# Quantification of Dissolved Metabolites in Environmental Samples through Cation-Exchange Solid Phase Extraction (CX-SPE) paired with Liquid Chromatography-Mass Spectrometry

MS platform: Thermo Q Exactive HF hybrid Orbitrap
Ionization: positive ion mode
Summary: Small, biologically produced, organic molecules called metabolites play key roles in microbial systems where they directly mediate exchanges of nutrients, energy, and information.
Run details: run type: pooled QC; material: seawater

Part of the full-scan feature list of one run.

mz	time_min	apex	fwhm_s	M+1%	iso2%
445.667	8.95	7.0e4	42	-	-
152.038	8.95	6.8e4	15	-	-
138.969	8.95	6.5e4	35	-	-
361.603	8.95	2.6e4	18	-	-
149.014	8.95	2.0e4	16	-	-
467.148	8.96	8.5e4	38	-	-
144.928	8.96	4.6e4	34	-	-
317.111	8.96	3.9e4	16	-	-
532.722	8.96	2.7e4	38	-	-
561.083	8.96	2.4e4	14	-	-
98.061	8.96	2.4e4	24	-	-
371.093	8.96	2.3e4	49	-	-
186.222	8.96	2.1e4	10	-	-
382.201	8.96	1.7e4	10	-	-
156.102	8.96	1.6e4	15	-	-
156.991	8.98	2.1e4	6	-	-
298.177	8.98	1.9e4	31	-	-
106.053	8.99	5.3e4	8	-	-
120.081	8.99	4.5e4	16	-	-
184.108	8.99	2.3e4	40	-	-
168.066	8.99	2.1e4	26	-	-
245.079	8.99	2.1e4	12	-	-
176.092	8.99	2.1e4	19	-	-
448.165	9.01	3.3e4	39	-	-
100.040	9.01	2.5e4	33	-	-
195.113	9.01	2.2e4	34	-	-
129.139	9.01	1.9e4	8	-	-
257.100	9.01	1.7e4	8	-	-
157.134	9.02	2.0e4	21	-	-
140.071	9.02	1.8e4	14	-	-
397.974	9.02	1.8e4	19	-	-
137.108	9.02	1.7e4	9	-	-
405.200	9.04	1.2e5	49	-	-
166.975	9.04	8.9e4	41	-	-
313.144	9.04	2.6e4	44	-	-
272.152	9.04	2.3e4	40	-	-
275.104	9.06	2.6e4	38	-	-
102.067	9.06	2.4e4	4	-	-
135.017	9.06	2.0e4	7	-	-
234.918	9.06	1.8e4	8	-	-
136.022	9.07	5.4e4	83	-	-
299.161	9.07	4.4e4	195	-	-
463.137	9.07	3.1e4	31	-	-
108.081	9.07	2.1e4	13	-	-
180.109	9.07	2.0e4	16	-	-
466.991	9.07	1.8e4	12	-	-
331.202	9.07	1.8e4	7	-	-
136.971	9.09	6.8e4	50	-	-
134.072	9.09	2.7e4	7	-	-
162.103	9.09	2.3e4	14	-	-
137.071	9.09	2.0e4	11	-	-
272.144	9.10	1.1e5	232	-	-
106.053	9.10	5.1e4	7	-	-
154.134	9.10	4.2e4	17	-	-
133.063	9.10	2.6e4	15	-	-
554.633	9.10	2.4e4	15	-	-
245.079	9.10	2.1e4	26	-	-
113.060	9.10	1.9e4	20	-	-
103.956	9.10	1.8e4	22	-	-
757.336	9.10	1.7e4	6	-	-
395.054	9.12	1.3e5	14	-	-
420.109	9.12	6.1e4	13	40	-
525.654	9.12	4.6e4	17	-	-
340.620	9.12	3.1e4	27	-	-
584.160	9.12	3.1e4	10	-	-
189.020	9.12	2.9e4	25	-	-
453.012	9.12	2.4e4	11	-	-
131.163	9.12	2.2e4	26	-	-
556.030	9.12	2.0e4	6	-	-
140.107	9.12	1.9e4	16	-	-
154.087	9.12	1.9e4	9	-	-
93.035	9.12	1.8e4	14	-	-
411.261	9.12	1.6e4	8	-	-
606.142	9.13	1.1e5	13	-	-
256.108	9.13	8.9e4	12	-	-
140.034	9.13	2.5e4	23	-	-
218.936	9.13	2.5e4	38	-	-
169.097	9.13	2.3e4	46	-	-
126.055	9.13	1.6e4	8	-	-
205.948	9.15	2.9e4	12	-	-
68.050	9.15	2.0e4	35	-	-
224.100	9.15	1.9e4	20	-	-
98.985	9.15	1.8e4	12	-	-
373.072	9.16	2.5e4	9	-	-
174.113	9.16	2.0e4	14	-	-
526.155	9.16	1.8e4	8	-	-
148.112	9.16	1.8e4	13	-	-
179.005	9.16	1.7e4	9	-	-
269.035	9.16	1.7e4	10	-	-
106.053	9.18	5.0e4	4	-	-
153.066	9.18	2.2e4	10	-	-
149.060	9.18	1.7e4	6	-	-
95.050	9.20	4.3e4	10	-	-
212.257	9.20	1.8e4	7	-	-
155.082	9.21	9.1e4	12	-	-
91.055	9.21	8.2e4	19	-	-
256.059	9.21	8.0e4	40	-	-
119.050	9.21	4.8e4	10	-	-
252.026	9.21	3.2e4	38	-	-
607.144	9.21	2.1e4	10	-	-
208.134	9.21	1.8e4	11	-	-
96.058	9.21	1.8e4	19	-	-
235.914	9.21	1.8e4	9	-	-
294.952	9.21	1.7e4	17	-	-
165.055	9.23	9.2e4	9	-	-
123.044	9.23	6.6e4	10	-	-
236.082	9.23	5.7e4	44	-	-
147.044	9.23	4.1e4	11	-	-
462.143	9.23	3.1e4	35	-	-
154.050	9.23	1.8e4	14	-	-
184.170	9.23	1.8e4	21	-	-
179.035	9.24	1.2e5	39	-	-
106.053	9.24	5.9e4	8	-	-
350.613	9.24	2.5e4	9	-	-
140.107	9.24	1.8e4	6	-	-
105.045	9.26	9.2e4	6	-	-
657.256	9.26	2.7e4	26	-	-
76.076	9.26	2.0e4	13	-	-
525.106	9.26	2.0e4	9	-	-
151.050	9.26	1.8e4	15	-	-
150.092	9.26	1.7e4	10	-	-
406.204	9.27	3.2e4	17	-	-
464.994	9.27	2.5e4	42	-	-
239.150	9.27	2.2e4	74	-	-
162.076	9.27	1.8e4	9	-	-
369.103	9.29	3.3e4	7	-	-
168.946	9.29	2.8e4	22	-	-
210.113	9.29	2.7e4	66	-	-
362.024	9.29	2.4e4	8	-	-
427.155	9.29	2.2e4	19	-	-
379.592	9.29	2.0e4	8	-	-
397.974	9.29	1.8e4	5	-	-
115.095	9.29	1.8e4	18	-	-
533.443	9.29	1.7e4	19	-	-
141.102	9.29	1.7e4	7	-	-
352.260	9.29	1.6e4	7	-	-
284.161	9.31	3.9e4	109	-	-
205.090	9.31	3.3e4	12	-	-
580.688	9.31	2.3e4	11	-	-
505.222	9.31	2.3e4	23	-	-
407.051	9.31	2.0e4	19	-	-
153.102	9.31	2.0e4	5	-	-
170.093	9.31	1.7e4	10	-	-
181.034	9.32	6.6e4	39	-	-
152.071	9.32	2.8e4	12	-	-
278.903	9.32	2.6e4	38	-	-
179.065	9.32	2.3e4	18	-	-
178.987	9.32	2.3e4	30	-	-
456.156	9.32	2.0e4	8	-	-
327.159	9.34	2.5e4	10	-	-
334.203	9.34	2.0e4	8	-	-
140.057	9.34	1.8e4	26	-	-
216.124	9.34	1.8e4	10	-	-
77.110	9.35	1.2e5	10	-	-
247.177	9.35	6.5e4	11	-	-
429.199	9.35	4.3e4	23	-	-
133.062	9.35	3.4e4	27	-	-
162.113	9.35	1.9e4	20	-	-
170.118	9.35	1.6e4	19	-	-
105.045	9.37	9.1e4	8	-	-
474.145	9.37	7.5e4	23	45	-
146.081	9.37	4.8e4	12	-	-
314.018	9.37	3.6e4	38	-	-
579.688	9.37	3.5e4	12	-	-
227.079	9.37	3.4e4	9	-	-
76.076	9.37	2.6e4	5	-	-
298.177	9.37	2.1e4	23	-	-
420.122	9.37	1.9e4	10	-	-
153.066	9.37	1.8e4	5	-	-
121.102	9.38	6.2e4	12	-	-
475.144	9.38	4.8e4	25	-	-
135.044	9.38	3.8e4	16	-	-
76.104	9.38	3.2e4	9	-	-
340.620	9.38	2.9e4	16	-	-
241.082	9.38	2.0e4	9	-	-
141.139	9.38	1.7e4	14	-	-
126.092	9.40	7.2e4	13	-	-
169.097	9.42	2.1e4	8	-	-
302.306	9.42	2.0e4	14	-	-
505.121	9.43	8.8e4	22	-	-
140.959	9.43	4.5e4	18	-	-
289.176	9.43	2.5e4	24	-	-
457.536	9.43	2.2e4	7	-	-
722.510	9.43	2.0e4	5	-	-
532.104	9.45	2.5e4	23	-	-
591.061	9.45	2.5e4	8	-	-
336.148	9.45	2.3e4	43	-	-
149.060	9.45	1.8e4	13	-	-
230.150	9.45	1.8e4	33	-	-
533.103	9.46	3.9e4	14	-	-
313.144	9.46	2.4e4	9	-	-
232.119	9.48	4.9e4	15	-	-
677.000	9.48	2.3e4	9	-	-
226.108	9.48	2.2e4	32	-	-
517.169	9.48	2.2e4	8	-	-
290.073	9.48	1.9e4	8	-	-
515.495	9.48	1.8e4	14	-	-
156.102	9.48	1.7e4	6	-	-
398.579	9.49	4.7e4	13	-	-
308.010	9.49	4.1e4	19	-	-
188.035	9.51	1.0e5	13	-	-
152.046	9.51	6.1e4	13	-	-
411.947	9.51	3.6e4	21	-	-
456.537	9.51	3.4e4	13	-	-
322.056	9.51	2.4e4	6	-	-
269.035	9.51	2.3e4	25	-	-
149.027	9.53	1.1e5	13	-	-
191.054	9.53	7.3e4	11	-	-
368.601	9.53	7.1e4	23	-	-
397.580	9.53	5.8e4	23	-	-
134.081	9.53	5.5e4	17	-	-
621.038	9.53	5.2e4	13	-	-
485.517	9.53	4.5e4	9	-	-
562.083	9.53	4.0e4	15	-	-
170.076	9.53	3.0e4	11	-	-
455.539	9.53	2.6e4	18	-	-
416.216	9.53	2.2e4	12	-	-
210.018	9.53	2.0e4	7	-	-
128.082	9.54	1.3e5	4	-	-
166.098	9.54	1.2e5	6	-	-
89.072	9.54	1.2e5	4	-	-
141.102	9.54	1.2e5	3	-	-
131.082	9.54	1.1e5	4	-	-
114.067	9.54	1.1e5	7	-	-
117.066	9.54	1.1e5	5	-	-
104.108	9.54	1.1e5	26	-	-
143.118	9.54	1.0e5	4	-	-
84.056	9.54	9.8e4	7	-	-
178.108	9.54	9.8e4	4	-	-
190.108	9.54	9.8e4	5	-	-
149.082	9.54	9.3e4	4	-	-
148.087	9.54	9.0e4	4	-	-
139.087	9.54	8.7e4	4	-	-
155.082	9.54	8.4e4	5	-	-
157.097	9.54	8.4e4	11	-	-
141.066	9.54	8.3e4	5	-	-
252.145	9.54	7.9e4	32	-	-
152.082	9.54	7.6e4	4	-	-
89.035	9.54	7.6e4	4	-	-
202.108	9.54	7.4e4	10	-	-
169.097	9.54	7.3e4	3	-	-
76.076	9.54	7.1e4	5	-	-
144.077	9.54	6.9e4	5	-	-
195.088	9.54	6.8e4	7	-	-
141.114	9.54	6.2e4	4	-	-
134.071	9.54	6.2e4	8	-	-
153.077	9.54	6.0e4	4	-	-
206.103	9.54	6.0e4	5	-	-
146.093	9.54	5.9e4	4	-	-
189.114	9.54	5.6e4	5	-	-
176.140	9.54	4.7e4	5	-	-
108.056	9.54	4.4e4	5	-	-
160.108	9.54	4.0e4	6	-	-
176.092	9.54	3.9e4	8	-	-
239.150	9.54	3.8e4	7	-	-
216.124	9.54	3.7e4	8	-	-
174.088	9.54	3.6e4	23	-	-
121.076	9.54	3.6e4	11	-	-
100.040	9.54	3.2e4	11	-	-
161.092	9.54	2.9e4	42	-	-
243.134	9.54	2.8e4	16	-	-
74.024	9.54	2.6e4	10	-	-
185.129	9.54	2.5e4	18	-	-
114.055	9.54	2.5e4	9	-	-
244.118	9.54	2.4e4	29	-	-
167.057	9.56	5.8e4	12	-	-
427.558	9.56	4.2e4	20	-	-
171.068	9.56	3.0e4	10	-	-
118.111	9.56	2.7e4	15	-	-
323.175	9.56	2.3e4	9	-	-
285.182	9.56	2.3e4	14	-	-
620.041	9.56	2.2e4	7	-	-
168.049	9.57	3.7e4	14	-	-
353.988	9.57	2.4e4	19	-	-
98.985	9.57	2.1e4	26	-	-
351.992	9.59	1.2e5	21	-	-
409.950	9.59	9.3e4	20	-	-
467.909	9.59	5.2e4	19	-	-
102.055	9.59	3.9e4	20	-	-
343.006	9.59	3.2e4	6	-	-
720.019	9.59	2.5e4	6	-	-
227.565	9.59	2.3e4	41	-	-
399.347	9.59	2.3e4	61	-	-
105.045	9.60	9.9e4	18	-	-
711.071	9.60	8.8e4	5	-	-
713.068	9.60	7.8e4	6	-	-
211.295	9.60	5.1e4	19	-	-
718.024	9.60	3.9e4	6	-	-
465.912	9.60	3.6e4	18	-	-
138.907	9.60	3.0e4	19	-	-
216.095	9.60	2.2e4	39	-	-
259.149	9.60	2.0e4	5	-	-
288.145	9.60	1.8e4	7	-	-
172.097	9.60	1.7e4	9	-	-
211.868	9.60	1.6e4	12	-	-
715.065	9.62	6.6e4	6	-	-
212.901	9.62	5.0e4	16	-	-
717.062	9.62	4.8e4	5	-	-
115.051	9.62	4.5e4	15	-	-
709.073	9.62	3.7e4	5	-	-
368.042	9.62	3.7e4	6	-	-
716.026	9.62	3.3e4	6	-	-
338.051	9.62	3.2e4	5	-	-
133.064	9.62	2.8e4	42	-	-
217.107	9.62	2.5e4	19	-	-
318.171	9.62	2.1e4	24	-	-
156.954	9.62	2.0e4	6	-	-
345.003	9.62	1.7e4	7	-	-
164.107	9.64	1.6e4	7	-	-
106.053	9.65	5.7e4	21	-	-
273.148	9.65	4.5e4	14	-	-
525.868	9.65	3.7e4	16	-	-
786.165	9.65	2.9e4	16	-	-
251.991	9.65	2.8e4	53	-	-
407.953	9.67	8.9e4	19	-	-
158.154	9.67	6.1e4	58	-	-
293.039	9.67	4.0e4	24	-	-
457.536	9.67	3.3e4	6	-	-
527.865	9.67	2.7e4	16	-	-
469.906	9.67	2.3e4	15	-	-
496.221	9.67	2.0e4	20	-	-
523.871	9.67	2.0e4	12	-	-
533.442	9.67	2.0e4	8	-	-
140.904	9.67	1.8e4	15	-	-
429.700	9.67	1.7e4	7	-	-
127.073	9.68	1.1e5	103	-	-
457.112	9.68	7.5e4	22	-	-
563.080	9.68	6.9e4	23	-	-
426.560	9.68	5.7e4	6	-	-
533.102	9.68	5.3e4	6	-	-
369.102	9.68	3.2e4	28	-	-
677.000	9.68	2.6e4	5	-	-
222.113	9.68	2.2e4	11	-	-
198.863	9.68	2.1e4	16	-	-
486.515	9.68	1.8e4	15	-	-
623.035	9.68	1.7e4	19	-	-
137.071	9.68	1.7e4	7	-	-
561.083	9.70	9.8e4	7	-	-
474.145	9.70	6.4e4	14	-	-
678.997	9.70	3.7e4	22	-	-
96.922	9.70	3.5e4	19	-	-
165.066	9.70	2.6e4	13	-	-
505.222	9.70	2.1e4	18	-	-
503.626	9.70	2.1e4	7	-	-
186.222	9.70	1.8e4	23	-	-
140.959	9.71	6.3e4	6	-	-
619.041	9.71	4.3e4	6	-	-
369.599	9.71	3.5e4	29	-	-
401.248	9.71	2.2e4	19	-	-
302.306	9.71	1.8e4	11	-	-
241.082	9.71	1.7e4	5	-	-
68.050	9.73	3.9e4	13	-	-
143.528	9.73	3.3e4	9	-	-
532.721	9.73	3.0e4	21	-	-
166.087	9.73	2.3e4	28	-	-
492.238	9.73	2.1e4	38	-	-
229.199	9.73	1.9e4	25	-	-
232.138	9.73	1.9e4	11	-	-
539.228	9.74	8.4e4	95	34	-
149.060	9.74	2.2e4	22	-	-
108.081	9.74	2.2e4	37	-	-
227.562	9.74	1.9e4	12	-	-
96.058	9.74	1.8e4	7	-	-
407.051	9.74	1.6e4	6	-	-
656.254	9.76	5.2e4	17	41	-
352.047	9.76	3.8e4	77	-	-
475.144	9.76	3.8e4	25	-	-
142.638	9.76	3.5e4	8	-	-
312.276	9.76	2.6e4	171	-	-
211.932	9.76	2.5e4	42	-	-
275.104	9.76	2.3e4	23	-	-
188.129	9.76	2.1e4	7	-	-
135.045	9.76	2.0e4	9	-	-
461.140	9.78	9.9e4	26	-	-
451.116	9.78	9.6e4	10	-	-
314.018	9.78	5.3e4	108	-	-
133.099	9.78	3.3e4	11	-	-
448.164	9.78	3.2e4	31	-	-
464.993	9.78	3.0e4	56	-	-
239.149	9.78	2.3e4	11	-	-
121.076	9.78	2.0e4	10	-	-
93.035	9.78	1.8e4	18	-	-
579.689	9.79	2.5e4	14	-	-
97.065	9.79	2.1e4	83	-	-
109.102	9.79	2.0e4	21	-	-
153.102	9.79	1.9e4	22	-	-
252.138	9.79	1.9e4	18	-	-
224.100	9.79	1.8e4	15	-	-
438.180	9.79	1.7e4	7	-	-
474.647	9.81	3.1e4	11	-	-
340.620	9.81	2.9e4	30	-	-
430.024	9.81	2.8e4	55	-	-
100.040	9.81	2.3e4	7	-	-
275.278	9.81	2.1e4	27	-	-
485.136	9.81	2.0e4	9	-	-
174.113	9.81	2.0e4	24	-	-
184.170	9.81	1.8e4	10	-	-
64.017	9.82	1.0e5	340	-	-
413.988	9.82	7.4e4	131	-	-
521.217	9.82	3.4e4	65	-	-
